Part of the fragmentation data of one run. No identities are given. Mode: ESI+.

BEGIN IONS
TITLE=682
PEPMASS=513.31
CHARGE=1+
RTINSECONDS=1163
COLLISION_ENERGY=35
155.13 9
175.10 31
255.16 8
268.14 35
311.25 36
326.20 7
339.15 48
356.28 14
416.32 6
453.35 30
478.46 8
479.33 19
495.42 50
496.41 100
END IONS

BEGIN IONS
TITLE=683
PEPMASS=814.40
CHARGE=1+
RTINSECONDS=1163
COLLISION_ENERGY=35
495.46 1
496.45 2
513.44 100
628.46 3
END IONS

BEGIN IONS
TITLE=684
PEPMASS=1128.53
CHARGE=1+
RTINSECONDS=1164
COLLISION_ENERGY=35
495.45 2
496.51 2
513.44 100
628.40 2
885.57 1
999.60 4
1092.81 1
1093.69 1
1110.65 80
1111.67 3
END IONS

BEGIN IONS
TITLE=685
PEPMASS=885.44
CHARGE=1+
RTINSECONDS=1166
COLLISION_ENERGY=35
495.41 1
496.45 2
513.44 100
628.44 2
867.60 2
END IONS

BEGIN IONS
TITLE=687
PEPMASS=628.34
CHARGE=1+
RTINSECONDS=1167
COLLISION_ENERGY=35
416.34 1
513.48 100
610.48 3
END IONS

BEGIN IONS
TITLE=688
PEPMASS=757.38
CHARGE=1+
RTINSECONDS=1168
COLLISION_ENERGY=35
496.39 1
513.42 100
739.53 7
END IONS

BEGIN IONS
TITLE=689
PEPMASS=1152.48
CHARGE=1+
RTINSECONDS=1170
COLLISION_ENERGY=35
513.41 26
535.33 7
536.38 9
909.54 7
995.64 11
1006.50 8
1056.60 15
1074.02 8
1074.66 22
1115.92 16
1116.67 30
1117.68 10
1133.74 64
1134.64 100
END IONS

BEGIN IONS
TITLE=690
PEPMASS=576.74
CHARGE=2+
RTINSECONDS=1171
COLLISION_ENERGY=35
455.36 27
511.32 6
513.38 98
514.40 21
550.06 6
558.47 20
559.08 38
566.82 68
567.72 100
620.35 15
622.30 7
638.41 70
639.35 19
640.33 13
END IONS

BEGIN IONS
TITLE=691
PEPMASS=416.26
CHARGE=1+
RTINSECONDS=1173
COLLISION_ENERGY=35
158.15 14
170.99 8
175.16 53
197.05 6
215.09 10
229.17 29
242.20 6
286.13 6
327.03 7
328.05 15
381.29 68
382.28 13
398.22 26
399.31 100
END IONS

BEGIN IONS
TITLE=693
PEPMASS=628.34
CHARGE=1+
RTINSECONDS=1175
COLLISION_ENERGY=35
416.37 1
513.36 100
610.49 2
END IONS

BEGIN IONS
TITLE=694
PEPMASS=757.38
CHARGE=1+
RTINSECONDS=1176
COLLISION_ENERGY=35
496.45 1
513.44 100
628.41 1
738.80 2
739.55 5
END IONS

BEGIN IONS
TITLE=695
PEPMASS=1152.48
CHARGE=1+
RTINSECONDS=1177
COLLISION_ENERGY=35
513.41 26
535.38 6
536.41 7
909.52 6
995.64 8
1006.58 7
1056.52 17
1074.50 27
1099.61 6
1115.78 10
1116.65 35
1117.55 11
1133.74 55
1134.62 100
END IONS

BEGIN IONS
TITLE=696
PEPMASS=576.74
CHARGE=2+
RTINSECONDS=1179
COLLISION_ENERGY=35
455.30 26
511.61 11
513.41 100
514.44 21
558.78 53
559.47 9
566.88 76
567.74 88
620.30 15
622.30 8
628.49 7
638.31 68
639.35 18
640.27 13
END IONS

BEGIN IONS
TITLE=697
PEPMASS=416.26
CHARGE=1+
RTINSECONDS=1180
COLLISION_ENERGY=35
143.14 7
158.10 16
171.08 9
175.09 59
196.87 6
215.24 10
229.16 34
242.22 8
327.09 7
328.07 19
381.22 80
382.20 12
398.46 34
399.31 100
END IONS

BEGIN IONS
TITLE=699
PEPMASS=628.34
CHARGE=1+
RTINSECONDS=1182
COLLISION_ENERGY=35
416.28 1
513.40 100
610.45 3
611.48 1
END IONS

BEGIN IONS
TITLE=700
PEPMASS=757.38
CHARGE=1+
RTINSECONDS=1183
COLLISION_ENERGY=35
496.43 1
513.44 100
738.71 1
739.57 6
END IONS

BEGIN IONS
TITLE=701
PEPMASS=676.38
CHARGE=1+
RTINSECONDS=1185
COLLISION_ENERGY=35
258.20 51
270.21 45
276.11 47
288.03 37
389.30 67
399.28 25
401.11 34
494.27 26
502.35 70
512.35 53
530.43 35
657.62 36
658.51 100
659.49 20
END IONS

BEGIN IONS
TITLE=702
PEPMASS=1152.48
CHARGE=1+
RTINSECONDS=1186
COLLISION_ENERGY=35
513.46 23
535.43 8
536.49 6
909.52 8
995.59 8
1006.67 6
1056.53 19
1074.64 25
1099.63 7
1115.75 9
1116.65 37
1117.65 10
1133.83 58
1134.68 100
END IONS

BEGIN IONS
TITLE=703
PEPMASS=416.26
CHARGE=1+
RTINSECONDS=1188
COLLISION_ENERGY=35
158.07 12
171.03 7
175.08 51
186.09 7
196.83 6
215.05 7
229.13 26
242.02 7
327.18 8
328.06 16
381.30 67
382.27 11
398.21 24
399.30 100
END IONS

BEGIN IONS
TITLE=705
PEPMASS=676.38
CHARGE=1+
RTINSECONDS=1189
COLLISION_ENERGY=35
258.12 51
270.00 49
276.22 43
288.14 29
389.35 55
399.17 22
401.16 35
494.25 23
502.32 66
512.26 51
530.33 36
628.40 17
657.68 31
658.53 100
END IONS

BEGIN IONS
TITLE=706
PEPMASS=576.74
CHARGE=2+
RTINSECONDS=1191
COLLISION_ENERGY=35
455.28 29
511.50 7
513.38 96
514.41 21
550.17 7
558.39 11
559.08 53
567.07 100
567.92 59
620.34 13
622.30 7
638.35 60
639.34 19
640.26 14
END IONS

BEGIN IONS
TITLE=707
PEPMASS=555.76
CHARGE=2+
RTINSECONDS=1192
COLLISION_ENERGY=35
246.16 14
297.16 10
483.14 27
513.38 100
537.30 26
538.20 41
545.69 9
546.95 48
581.30 12
598.29 33
599.42 11
628.45 69
814.56 30
865.31 17
END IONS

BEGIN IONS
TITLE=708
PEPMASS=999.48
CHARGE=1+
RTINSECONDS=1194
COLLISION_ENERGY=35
339.33 2
453.24 2
495.34 2
496.32 3
513.41 100
628.64 1
814.39 1
964.85 2
980.57 2
981.45 7
982.64 36
END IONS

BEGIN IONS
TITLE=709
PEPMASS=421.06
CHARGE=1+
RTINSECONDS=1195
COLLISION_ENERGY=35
178.16 2
210.02 100
307.14 3
326.92 2
363.17 2
386.15 2
392.26 2
393.19 3
402.33 6
403.12 22
404.06 36
410.96 1
411.61 2
412.28 3
END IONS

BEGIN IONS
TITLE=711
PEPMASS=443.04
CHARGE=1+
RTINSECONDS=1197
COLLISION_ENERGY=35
156.03 6
178.11 4
200.00 37
232.08 10
234.15 5
265.14 36
266.03 100
323.11 15
336.11 13
373.18 11
384.05 4
424.39 7
425.34 21
426.25 38
END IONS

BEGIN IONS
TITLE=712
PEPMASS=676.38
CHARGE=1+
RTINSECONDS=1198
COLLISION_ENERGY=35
240.16 25
258.15 62
270.12 59
276.12 52
287.93 42
389.36 68
401.29 32
484.35 26
494.26 26
502.43 76
512.32 48
530.32 38
657.72 52
658.53 100
END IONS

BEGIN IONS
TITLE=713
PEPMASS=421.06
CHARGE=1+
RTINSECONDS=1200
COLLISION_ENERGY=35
178.16 2
210.02 100
306.56 2
307.22 3
327.17 2
377.18 2
390.88 2
392.06 2
393.24 2
402.36 5
403.32 24
404.12 28
411.16 2
412.02 4
END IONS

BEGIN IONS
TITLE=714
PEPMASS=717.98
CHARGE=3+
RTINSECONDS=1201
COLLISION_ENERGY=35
413.13 5
484.41 6
571.35 6
624.36 14
642.58 9
699.44 9
700.42 16
756.21 100
791.47 19
792.20 7
835.21 43
870.72 39
905.91 9
906.67 8
END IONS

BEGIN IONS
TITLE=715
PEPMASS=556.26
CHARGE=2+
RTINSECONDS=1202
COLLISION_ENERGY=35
246.26 15
483.16 23
513.40 100
514.43 16
537.48 13
538.45 26
546.76 24
547.52 29
581.26 13
598.21 23
599.28 19
628.47 65
814.51 22
865.31 12
END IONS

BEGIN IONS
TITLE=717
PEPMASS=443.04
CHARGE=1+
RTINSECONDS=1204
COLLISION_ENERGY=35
156.01 6
178.14 3
200.07 33
232.05 9
233.99 3
265.10 31
266.05 100
323.05 14
336.14 12
373.08 6
383.99 3
424.43 4
425.37 15
426.17 33
END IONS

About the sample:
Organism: Homo sapiens
Instrument: Thermo LTQ XL
Study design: In-gel proteomic characterization of pooled exercise-induced sweat to deepen coverage of the sweat protein content. Pooled sweat was separated on two SDS-PAGE gels with different loading (peptide-based vs protein-based), and gel slices were analysed.
Preparation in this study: Sweat pooled, frozen, lyophilized; SDS-PAGE in 2 gels (175 ug peptides or 2 ug protein), slices excised, in-gel digested, reversed-phase nanoLC-MS/MS (Easy-Spray PepMap) on LTQ XL.
Method: gel loaded with 2ug_Protein
Treatment: exercise on treadmill
Fraction: gel slice L
Material: sweat
Data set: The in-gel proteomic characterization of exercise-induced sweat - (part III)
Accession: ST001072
